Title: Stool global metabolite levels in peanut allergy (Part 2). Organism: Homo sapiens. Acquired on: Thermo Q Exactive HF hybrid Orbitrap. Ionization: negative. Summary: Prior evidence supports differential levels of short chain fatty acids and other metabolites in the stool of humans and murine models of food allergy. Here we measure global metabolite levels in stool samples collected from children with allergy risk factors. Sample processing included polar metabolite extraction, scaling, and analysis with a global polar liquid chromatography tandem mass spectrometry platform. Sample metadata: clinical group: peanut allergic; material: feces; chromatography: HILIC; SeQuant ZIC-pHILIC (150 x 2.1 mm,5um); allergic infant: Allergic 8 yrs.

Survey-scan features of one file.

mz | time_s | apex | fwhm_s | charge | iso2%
173.045 | 604 | 7.0e4 | 19 | - | -
129.055 | 604 | 5.2e4 | 16 | - | -
135.044 | 604 | 5.2e4 | 31 | - | -
111.019 | 606 | 2.0e5 | 71 | - | -
267.072 | 606 | 1.6e5 | 87 | 1 | -
241.108 | 606 | 1.2e5 | 13 | - | -
94.029 | 606 | 7.9e4 | 7 | - | -
258.056 | 606 | 6.6e4 | 13 | - | -
257.034 | 606 | 6.2e4 | 16 | - | -
253.072 | 606 | 5.2e4 | 19 | - | -
256.059 | 608 | 2.3e5 | 13 | - | -
215.032 | 608 | 2.0e5 | 13 | - | -
91.039 | 609 | 6.3e4 | 10 | - | -
218.103 | 609 | 5.3e4 | 27 | - | -
217.029 | 609 | 5.3e4 | 12 | - | -
239.067 | 609 | 5.1e4 | 24 | - | -
96.986 | 609 | 4.9e4 | 8 | - | -
287.054 | 609 | 4.8e4 | 14 | - | -
243.051 | 611 | 1.5e5 | 19 | - | -
94.029 | 611 | 1.1e5 | 19 | - | -
189.040 | 611 | 9.3e4 | 16 | - | -
359.075 | 611 | 7.1e4 | 13 | - | -
313.165 | 611 | 4.9e4 | 14 | - | -
289.104 | 611 | 4.9e4 | 17 | - | -
321.049 | 611 | 4.7e4 | 18 | - | -
183.066 | 611 | 4.5e4 | 20 | - | -
122.024 | 611 | 4.4e4 | 22 | - | -
185.022 | 613 | 1.3e5 | 13 | - | -
148.043 | 613 | 6.5e4 | 14 | - | -
270.109 | 613 | 5.8e4 | 19 | - | -
129.019 | 614 | 2.7e5 | 17 | - | -
258.109 | 614 | 9.8e4 | 26 | 1 | -
259.093 | 614 | 9.7e4 | 17 | - | -
116.928 | 614 | 9.0e4 | 16 | - | -
158.082 | 614 | 5.5e4 | 17 | - | -
161.056 | 614 | 5.4e4 | 15 | - | -
100.531 | 615 | 6.7e4 | 12 | - | -
128.071 | 615 | 6.0e4 | 10 | - | -
244.167 | 615 | 5.3e4 | 14 | - | -
232.094 | 615 | 4.7e4 | 40 | - | -
235.046 | 617 | 2.3e5 | 17 | 1 | -
197.807 | 617 | 1.6e5 | 8 | - | -
196.061 | 617 | 1.2e5 | 15 | - | -
190.072 | 617 | 6.8e4 | 10 | - | -
212.056 | 617 | 6.1e4 | 27 | - | -
122.071 | 617 | 6.0e4 | 8 | - | -
128.035 | 617 | 5.8e4 | 26 | - | -
171.138 | 617 | 5.7e4 | 65 | - | -
320.135 | 619 | 2.3e5 | 15 | - | -
166.062 | 619 | 1.4e5 | 13 | - | -
242.067 | 619 | 1.1e5 | 19 | - | -
205.071 | 619 | 8.6e4 | 23 | - | -
216.033 | 619 | 8.6e4 | 15 | 1 | -
275.089 | 619 | 5.1e4 | 30 | - | -
208.025 | 619 | 5.1e4 | 9 | - | -
313.141 | 620 | 3.2e5 | 14 | 1 | -
123.901 | 620 | 9.1e4 | 27 | - | -
91.039 | 620 | 7.4e4 | 13 | - | -
163.040 | 620 | 6.5e4 | 17 | - | -
247.040 | 620 | 6.3e4 | 16 | - | -
144.102 | 620 | 4.6e4 | 13 | - | -
115.039 | 620 | 4.5e4 | 13 | - | -
207.062 | 620 | 4.5e4 | 11 | - | -
245.043 | 622 | 2.3e5 | 14 | - | -
125.035 | 622 | 1.9e5 | 9 | - | -
230.067 | 622 | 1.9e5 | 19 | - | -
169.050 | 622 | 5.8e4 | 13 | - | -
94.029 | 622 | 5.6e4 | 14 | - | -
122.024 | 622 | 4.4e4 | 14 | - | -
115.076 | 623 | 1.5e5 | 73 | - | -
197.045 | 623 | 5.9e4 | 37 | - | -
122.072 | 623 | 5.2e4 | 6 | - | -
343.103 | 624 | 1.1e5 | 26 | 1 | -
241.130 | 624 | 9.7e4 | 14 | - | -
214.072 | 624 | 8.2e4 | 34 | - | -
193.050 | 624 | 6.2e4 | 17 | - | -
116.928 | 624 | 5.9e4 | 14 | - | -
144.030 | 624 | 5.7e4 | 12 | - | -
146.045 | 624 | 4.7e4 | 14 | - | -
122.053 | 624 | 4.5e4 | 15 | - | -
125.035 | 626 | 2.6e5 | 18 | - | -
93.034 | 626 | 2.4e5 | 189 | - | -
175.072 | 626 | 2.3e5 | 18 | 1 | -
187.108 | 626 | 9.7e4 | 13 | - | -
187.036 | 626 | 9.4e4 | 14 | - | -
332.146 | 626 | 4.5e4 | 21 | - | -
196.025 | 627 | 2.6e5 | 14 | 1 | -
205.083 | 627 | 9.5e4 | 14 | - | -
209.045 | 627 | 9.5e4 | 15 | - | -
179.081 | 627 | 4.7e4 | 10 | - | -
115.003 | 628 | 1.8e5 | 18 | - | -
216.124 | 628 | 1.4e5 | 17 | - | -
123.901 | 628 | 7.2e4 | 13 | - | -
160.061 | 630 | 1.1e5 | 17 | - | -
237.044 | 630 | 1.0e5 | 13 | - | -
129.055 | 630 | 7.4e4 | 23 | - | -
166.054 | 631 | 1.8e5 | 134 | - | -
232.082 | 631 | 1.8e5 | 26 | - | -
181.071 | 631 | 1.2e5 | 14 | - | -
203.092 | 631 | 1.1e5 | 25 | - | -
223.082 | 631 | 8.9e4 | 16 | - | -
205.035 | 631 | 4.6e4 | 17 | - | -
119.034 | 633 | 1.3e5 | 26 | - | -
310.114 | 633 | 1.3e5 | 16 | 1 | 10
79.028 | 633 | 9.1e4 | 13 | - | -
95.979 | 633 | 8.4e4 | 29 | - | -
153.019 | 633 | 6.2e4 | 13 | - | -
318.130 | 633 | 5.0e4 | 28 | - | -
171.139 | 633 | 4.9e4 | 36 | - | -
91.039 | 634 | 7.5e4 | 7 | - | -
173.045 | 634 | 6.6e4 | 21 | - | -
272.062 | 635 | 2.0e5 | 21 | - | -
176.056 | 635 | 1.2e5 | 51 | - | -
113.023 | 635 | 5.4e4 | 6 | - | -
229.083 | 635 | 5.1e4 | 40 | - | -
101.023 | 637 | 2.2e5 | 38 | - | -
129.055 | 637 | 5.9e4 | 14 | - | -
144.975 | 638 | 3.2e5 | 176 | - | -
387.188 | 638 | 2.2e5 | 17 | 1 | -
239.115 | 638 | 7.4e4 | 16 | - | -
95.979 | 640 | 6.6e4 | 23 | - | -
145.061 | 640 | 4.6e4 | 11 | - | -
174.040 | 641 | 6.0e4 | 18 | - | -
233.114 | 643 | 7.6e4 | 14 | - | -
203.103 | 643 | 5.0e4 | 19 | - | -
171.138 | 643 | 4.6e4 | 9 | - | -
166.043 | 644 | 4.6e4 | 15 | - | -
358.056 | 646 | 8.0e4 | 15 | - | -
125.035 | 646 | 7.2e4 | 22 | - | -
116.928 | 646 | 7.0e4 | 17 | - | -
194.082 | 646 | 4.8e4 | 11 | - | -
220.082 | 646 | 4.8e4 | 20 | - | -
94.029 | 646 | 4.7e4 | 17 | - | -
230.013 | 647 | 1.0e5 | 14 | - | -
272.077 | 648 | 1.9e5 | 18 | 1 | -
275.125 | 648 | 1.7e5 | 19 | 1 | -
278.124 | 648 | 1.1e5 | 20 | - | -
119.034 | 648 | 8.7e4 | 21 | - | -
284.125 | 648 | 8.6e4 | 17 | - | -
307.067 | 648 | 5.5e4 | 23 | - | -
301.093 | 648 | 5.4e4 | 27 | - | -
329.103 | 650 | 1.8e5 | 16 | 1 | -
238.083 | 650 | 6.7e4 | 17 | - | -
144.066 | 650 | 5.3e4 | 10 | - | -
194.045 | 650 | 4.8e4 | 19 | - | -
280.083 | 650 | 4.6e4 | 18 | - | -
128.071 | 650 | 4.4e4 | 25 | - | -
113.023 | 651 | 1.3e5 | 20 | - | -
343.060 | 651 | 6.0e4 | 18 | - | -
102.055 | 653 | 9.0e4 | 13 | - | -
210.041 | 653 | 5.4e4 | 13 | - | -
110.024 | 653 | 4.8e4 | 17 | - | -
209.056 | 654 | 1.4e5 | 16 | - | -
244.166 | 654 | 1.0e5 | 19 | - | -
158.043 | 654 | 6.1e4 | 13 | - | -
202.033 | 654 | 6.0e4 | 12 | - | -
128.526 | 654 | 5.3e4 | 12 | - | -
290.034 | 654 | 5.2e4 | 25 | - | -
123.061 | 655 | 2.5e5 | 12 | - | -
303.120 | 655 | 5.6e4 | 28 | - | -
262.093 | 657 | 2.1e5 | 35 | 1 | -
99.044 | 657 | 1.8e5 | 13 | - | -
245.067 | 657 | 1.8e5 | 43 | - | -
213.040 | 657 | 1.4e5 | 23 | - | -
129.055 | 657 | 7.0e4 | 19 | - | -
74.024 | 657 | 6.6e4 | 17 | - | -
309.109 | 657 | 5.7e4 | 27 | - | -
160.097 | 658 | 1.9e5 | 14 | - | -
237.061 | 658 | 1.6e5 | 41 | - | -
196.061 | 658 | 1.1e5 | 19 | - | -
224.067 | 658 | 6.7e4 | 17 | - | -
135.045 | 658 | 4.3e4 | 26 | - | -
143.034 | 660 | 1.3e5 | 16 | - | -
221.093 | 660 | 1.3e5 | 16 | - | -
131.045 | 660 | 5.7e4 | 7 | - | -
148.043 | 660 | 5.1e4 | 29 | - | -
130.050 | 661 | 3.0e5 | 13 | - | -
143.107 | 661 | 1.4e5 | 25 | - | -
230.103 | 661 | 6.7e4 | 16 | - | -
91.039 | 661 | 6.5e4 | 27 | - | -
118.027 | 661 | 4.9e4 | 7 | - | -
211.045 | 661 | 4.7e4 | 16 | - | -
103.050 | 663 | 2.4e5 | 11 | - | -
247.130 | 663 | 1.6e5 | 14 | 1 | -
302.136 | 663 | 1.2e5 | 28 | - | -
262.039 | 663 | 1.2e5 | 36 | - | -
252.058 | 663 | 8.9e4 | 15 | - | -
95.979 | 663 | 6.5e4 | 41 | - | -
166.957 | 663 | 4.6e4 | 21 | - | -
89.038 | 663 | 4.3e4 | 17 | - | -
89.043 | 664 | 1.0e5 | 4 | - | -
91.039 | 664 | 6.9e4 | 20 | - | -
131.045 | 666 | 1.3e5 | 15 | - | -
217.046 | 666 | 8.9e4 | 19 | - | -
125.035 | 666 | 7.4e4 | 10 | - | -
185.045 | 666 | 6.8e4 | 48 | - | -
123.061 | 666 | 6.2e4 | 8 | - | -
202.083 | 666 | 5.6e4 | 12 | - | -
232.102 | 666 | 5.3e4 | 34 | - | -
387.188 | 667 | 2.3e5 | 15 | - | -
